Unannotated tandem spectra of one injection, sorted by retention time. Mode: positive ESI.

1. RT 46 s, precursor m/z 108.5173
77.999 18
84.004 5
86.006 46
87.004 100
90.947 41
95.011 12
96.009 87
98.013 20
98.038 5
99.018 6
99.071 5
99.946 5
105.016 22

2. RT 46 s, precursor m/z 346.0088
112.099 40
150.979 36
156.986 39
163.119 42
164.075 53
189.002 35
208.890 35
219.880 42
221.910 41
234.866 33
253.885 56
257.879 34
282.885 51
295.908 36
298.856 35
302.019 100
303.020 67
309.273 38
313.824 38
316.368 38
326.698 37
329.362 48

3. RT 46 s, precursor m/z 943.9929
114.092 13
489.332 7
496.252 16
516.823 18
538.596 15
577.388 17
614.257 13
622.766 8
626.040 21
640.683 13
678.056 22
751.526 8
751.739 17
776.444 16
779.594 12
800.266 19
836.145 20
841.696 23
867.258 12
869.613 11
873.204 18
943.990 100

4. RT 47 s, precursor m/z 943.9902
171.116 30
261.113 34
284.697 4
413.144 18
458.808 14
462.221 20
637.928 14
662.845 9
727.733 37
735.788 19
741.369 38
745.114 27
751.934 34
813.672 11
819.108 27
821.077 10
821.334 44
821.436 25
838.348 27
853.595 28
943.990 100

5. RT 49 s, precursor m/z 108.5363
85.942 9
87.002 100
96.110 40
98.020 69

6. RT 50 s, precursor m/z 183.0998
74.937 32
84.904 22
97.068 28
97.968 29
98.971 23
119.088 34
121.064 18
123.047 38
131.976 37
137.097 17
141.956 80
143.997 42
150.962 31
158.971 34
159.971 100
160.973 21
161.971 28
162.009 25
165.092 34
167.107 21
177.981 50
183.098 90

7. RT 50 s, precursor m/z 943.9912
82.947 14
154.092 10
210.044 6
219.029 17
267.067 14
559.656 13
605.822 20
634.794 9
684.214 12
689.816 14
707.703 7
725.932 14
781.799 14
784.357 14
818.630 14
828.494 15
829.267 10
839.736 10
853.949 10
869.021 11
939.012 6
943.989 100

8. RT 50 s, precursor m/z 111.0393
87.004 48
88.024 49
96.009 55
97.032 36
98.959 18
99.010 100
104.060 27

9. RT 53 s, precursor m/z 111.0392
79.020 76
82.997 94
88.030 22
90.013 90
95.047 61
96.005 100
99.011 78
100.032 86
103.045 33

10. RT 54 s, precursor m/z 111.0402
87.000 37
88.024 100
93.054 51
97.028 75
98.923 16
99.012 82
100.032 80
109.036 88

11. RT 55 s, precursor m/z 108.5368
90.907 38
90.943 20
97.517 9
98.012 29
98.512 100
98.678 7
100.201 12

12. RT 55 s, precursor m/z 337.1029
117.054 34
183.123 33
206.992 25
223.099 37
227.174 8
261.145 43
309.091 17
316.909 32
320.290 34
337.105 100

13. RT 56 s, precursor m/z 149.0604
105.035 88
117.037 100
123.079 77
130.006 65
130.053 87
131.067 85
131.823 73
149.062 100

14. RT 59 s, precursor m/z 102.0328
79.017 47
88.022 100
97.030 48

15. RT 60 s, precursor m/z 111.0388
79.015 28
87.003 100
88.020 72
91.026 26
96.009 38
99.013 46
100.032 33
107.023 43

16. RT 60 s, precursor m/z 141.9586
81.072 46
95.051 52
95.084 29
97.070 34
113.098 45
117.967 35
120.060 57
125.097 100
126.856 19

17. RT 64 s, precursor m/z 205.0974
101.060 76
118.061 54
130.067 49
143.107 62
145.941 73
146.058 55
153.087 52
159.092 56
169.081 38
171.140 30
182.986 53
186.963 35
187.099 43
188.073 100
189.075 51

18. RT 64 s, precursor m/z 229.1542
128.080 36
137.831 8
149.061 71
163.999 44
164.960 32
168.010 16
177.057 37
181.985 32
183.110 26
193.121 35
194.114 27
211.106 27
212.100 30
229.154 100

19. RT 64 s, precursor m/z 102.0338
79.016 74
85.027 43
88.024 100
97.028 77

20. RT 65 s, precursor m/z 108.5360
86.191 5
87.004 47
98.513 100
98.710 23

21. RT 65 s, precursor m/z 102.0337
79.016 55
85.027 34
86.900 47
88.022 100
90.951 56
91.026 52
97.028 50

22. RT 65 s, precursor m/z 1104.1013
181.080 20
183.100 100
184.102 29
184.123 18
185.076 14
205.024 9
315.905 11
412.187 20
508.752 17
631.802 13
672.616 16
720.869 18
808.486 15
824.014 15
838.733 17
894.985 9
940.255 8
943.981 9
944.038 10
944.863 9
984.850 12
1036.959 9

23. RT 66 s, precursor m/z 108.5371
96.007 33
97.521 44
98.511 100

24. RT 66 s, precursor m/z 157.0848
97.066 11
102.970 37
112.083 31
139.963 47
150.991 46
157.088 100

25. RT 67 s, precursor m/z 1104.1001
165.090 15
181.082 10
183.064 19
183.098 100
184.102 12
185.114 23
206.084 12
638.978 15
672.832 19
727.974 8
738.930 15
762.948 8
787.049 10
814.897 9
823.352 8
901.814 14
921.996 10
943.975 12
944.075 12
947.933 12
1037.958 14
1061.998 12

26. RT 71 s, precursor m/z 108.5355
87.004 38
97.009 37
98.512 100
99.321 10

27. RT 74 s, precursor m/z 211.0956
105.040 32
125.058 29
130.998 22
137.058 34
142.954 27
149.061 100
150.060 30
154.095 25
167.107 39
175.094 21
176.101 25
193.146 24
195.125 18
195.969 7
200.999 32

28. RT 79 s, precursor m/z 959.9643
247.132 26
388.338 15
422.440 18
438.168 31
444.889 19
447.917 44
469.916 36
691.722 27
699.051 22
711.956 19
742.885 21
770.505 19
773.151 15
781.648 17
790.471 18
824.967 32
851.748 27
870.163 21
912.225 21
941.938 38
957.968 33
959.959 100

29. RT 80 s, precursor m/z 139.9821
82.024 76
93.069 61
96.077 37
97.064 83
98.955 79
102.972 100
116.963 85
120.010 79
121.038 43
121.983 62
138.086 15
139.981 62

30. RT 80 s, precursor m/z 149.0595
84.045 47
84.959 26
130.051 50
131.978 43
144.979 45
149.057 100

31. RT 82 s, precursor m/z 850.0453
227.117 34
369.005 29
431.943 46
483.956 36
498.935 26
523.156 49
607.330 24
611.831 22
616.925 35
626.820 43
635.967 33
658.778 19
675.945 29
675.987 29
695.964 32
782.944 31
801.053 26
808.008 100
808.113 24
809.000 21
831.598 20
850.033 21

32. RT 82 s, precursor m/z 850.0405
267.912 19
288.943 16
297.932 17
299.929 27
369.124 38
393.164 35
423.839 27
523.947 35
551.904 25
555.010 40
632.977 14
675.992 37
693.297 28
695.975 7
783.923 9
784.096 7
784.714 12
807.999 100
809.009 31
847.120 20
850.051 33

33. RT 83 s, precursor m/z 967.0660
183.099 32
233.115 30
306.928 24
341.941 28
414.660 10
444.965 53
454.925 22
462.785 17
494.854 39
502.249 33
592.794 24
641.055 28
672.987 30
737.024 22
789.996 23
922.007 100
923.012 31
923.071 15

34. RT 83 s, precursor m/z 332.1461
83.929 26
105.035 29
115.088 26
132.106 39
137.130 28
149.058 100
149.145 11
149.170 9
150.061 33
151.111 32
157.809 12
187.146 28
265.102 22
275.023 19
313.127 42
313.201 15
326.989 12

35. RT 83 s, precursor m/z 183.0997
97.972 42
98.975 14
99.048 24
107.951 24
109.102 25
113.961 18
123.079 20
130.964 18
132.974 15
137.093 16
140.053 26
141.031 18
141.959 35
144.000 17
152.039 25
159.968 100
160.968 35
161.971 16
165.052 25
165.093 14
177.979 20
183.098 76

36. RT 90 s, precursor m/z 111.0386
87.006 36
88.024 100
93.046 30
95.020 40
97.028 46
99.012 46
109.038 52
111.041 50

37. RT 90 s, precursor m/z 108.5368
90.949 12
95.010 19
96.011 14
98.511 100
106.541 16

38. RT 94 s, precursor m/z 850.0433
236.952 26
262.081 20
287.970 25
299.933 20
315.079 31
327.986 24
335.983 26
421.012 26
521.711 19
543.980 17
546.087 24
552.998 30
574.030 21
675.983 33
676.049 18
692.126 20
693.984 17
777.320 26
808.003 100
808.996 29
810.009 32
850.047 33

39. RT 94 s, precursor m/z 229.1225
83.956 22
97.965 49
105.036 41
107.085 48
116.071 59
116.097 42
118.089 75
120.084 30
132.097 41
133.105 55
183.109 100
186.119 60
192.150 36
195.146 37
196.066 42
213.109 40

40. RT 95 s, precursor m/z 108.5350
87.007 65
89.081 100
90.947 61
98.014 17
104.020 87

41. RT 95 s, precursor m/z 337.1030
154.092 10
189.924 8
204.048 43
217.083 30
222.123 32
223.090 30
225.105 44
232.930 34
268.792 24
329.283 31
337.102 100

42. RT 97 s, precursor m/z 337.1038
117.088 29
205.055 20
226.111 24
251.029 15
255.030 31
271.229 29
274.117 24
281.970 37
316.859 3
335.164 18
337.106 100

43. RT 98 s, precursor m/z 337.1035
112.992 51
209.178 21
217.083 24
223.093 28
225.024 44
238.960 9
244.877 33
246.149 15
266.045 27
277.173 16
291.982 13
303.115 35
314.951 33
319.185 26
335.247 19
335.295 50
337.104 100

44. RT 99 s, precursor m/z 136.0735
105.293 50
107.064 23
136.071 100

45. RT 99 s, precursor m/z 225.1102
95.082 42
114.092 94
131.974 24
159.969 100
179.031 26
179.148 38
183.094 43
200.968 51
207.072 45
209.120 40
225.107 77

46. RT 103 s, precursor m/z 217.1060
102.060 59
123.081 49
144.000 67
154.989 45
171.140 40
173.083 22
181.090 25
183.103 88
183.921 21
189.043 61
199.094 42
201.117 45
217.104 100

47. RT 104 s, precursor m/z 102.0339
79.020 73
88.025 100
89.029 71
90.030 26
100.030 47

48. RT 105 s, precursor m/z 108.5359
97.515 44
98.014 31
98.513 100

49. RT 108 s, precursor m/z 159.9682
90.947 31
97.097 26
97.971 47
113.964 25
118.941 51
141.090 40
143.066 59
143.083 56
159.970 100

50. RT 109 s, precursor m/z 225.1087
88.933 25
99.046 26
123.085 36
141.000 23
141.088 34
159.979 25
167.066 22
175.084 45
179.981 20
182.983 30
200.972 27
201.117 24
207.137 27
214.033 31
225.111 100

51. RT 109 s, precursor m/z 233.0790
113.062 31
147.029 19
173.085 23
184.936 24
190.133 30
210.952 37
215.128 20
215.160 29
217.106 36
217.148 37
233.079 100

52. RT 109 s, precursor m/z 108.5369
86.007 97
87.003 100
96.009 92
98.016 100
100.105 39

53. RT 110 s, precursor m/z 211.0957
95.080 35
105.036 100
106.045 45
122.970 71
149.058 48
150.062 37
167.068 42
193.060 41
195.108 58
195.125 53

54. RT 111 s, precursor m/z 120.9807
84.959 46
88.026 55
97.028 100
102.938 30
102.970 42
111.038 27

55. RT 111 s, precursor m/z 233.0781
107.934 71
123.081 38
151.079 47
155.068 40
157.080 47
167.073 25
173.098 55
197.114 55
217.102 59
233.074 100

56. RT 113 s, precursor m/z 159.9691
84.959 28
91.030 46
97.066 32
97.967 39
118.069 27
141.092 100
141.960 31
144.112 26

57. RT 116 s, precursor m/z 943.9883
377.141 12
395.477 17
411.985 13
433.719 20
471.158 14
501.149 13
539.164 19
546.640 17
547.053 15
559.896 16
560.795 14
632.727 13
699.745 12
743.287 16
767.067 12
774.075 18
847.919 16
861.746 15
867.100 12
926.118 13
940.969 14
943.987 100

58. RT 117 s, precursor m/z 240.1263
99.042 100
133.084 35
169.091 31
205.118 47
211.114 58
223.123 30
224.125 50
224.169 45

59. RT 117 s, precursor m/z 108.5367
89.960 85
98.008 100
98.116 96

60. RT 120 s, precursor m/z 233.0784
215.070 41
217.105 40
229.936 35
233.081 100

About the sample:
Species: Homo sapiens
MS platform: maXis
This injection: clinical group: psoriasis; material: skin swab; extract: ethanol-water (1:1); method: C18 reverse phase, ESI positive, maXis
Study: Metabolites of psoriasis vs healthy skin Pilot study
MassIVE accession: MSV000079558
